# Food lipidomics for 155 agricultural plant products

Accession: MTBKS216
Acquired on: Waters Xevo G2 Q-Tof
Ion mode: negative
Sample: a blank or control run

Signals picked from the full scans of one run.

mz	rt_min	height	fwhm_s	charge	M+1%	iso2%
127.056	8.43	1.6e2	2	-	-	-
156.060	8.43	1.4e2	3	-	-	-
199.801	8.44	3.1e2	3	-	-	-
107.027	8.44	2.2e2	3	-	-	-
120.057	8.44	1.3e2	2	-	-	-
197.812	8.44	3.9e2	3	-	-	-
137.009	8.44	2.1e2	2	-	-	-
257.828	8.44	4.0e2	2	-	-	-
669.443	8.44	3.2e2	4	-	-	-
734.458	8.44	1.5e2	3	-	-	-
216.882	8.44	1.3e2	4	-	-	-
673.471	8.45	1.4e2	2	-	-	-
243.904	8.45	3.4e2	2	-	-	-
100.931	8.45	1.6e2	2	-	-	-
318.718	8.46	2.0e2	2	-	-	-
255.821	8.46	2.2e2	6	-	-	-
134.040	8.46	1.4e2	2	-	-	-
320.715	8.46	4.0e2	1	-	-	-
100.937	8.46	1.8e2	3	-	-	-
123.058	8.47	1.3e2	1	-	-	-
148.051	8.47	1.4e2	2	-	-	-
181.937	8.48	3.6e2	1	-	-	-
110.040	8.48	1.6e2	5	-	-	-
671.466	8.49	3.8e2	3	-	-	-
106.041	8.49	2.8e2	3	-	-	-
199.804	8.50	3.2e2	4	-	-	-
113.000	8.50	1.4e2	3	-	-	-
142.884	8.50	3.0e2	8	-	-	-
485.285	8.51	2.2e2	2	-	-	-
121.035	8.51	1.4e2	1	-	-	-
732.444	8.51	1.5e2	2	-	-	-
320.719	8.52	3.8e2	3	-	-	-
243.902	8.52	3.5e2	2	-	-	-
137.010	8.52	2.0e2	3	-	-	-
124.055	8.52	1.6e2	2	-	-	-
221.842	8.53	2.6e2	2	-	-	-
245.892	8.53	1.9e2	2	-	-	-
158.975	8.54	3.0e2	1	-	-	-
124.047	8.54	2.8e2	2	-	-	-
756.431	8.54	2.2e2	2	-	-	-
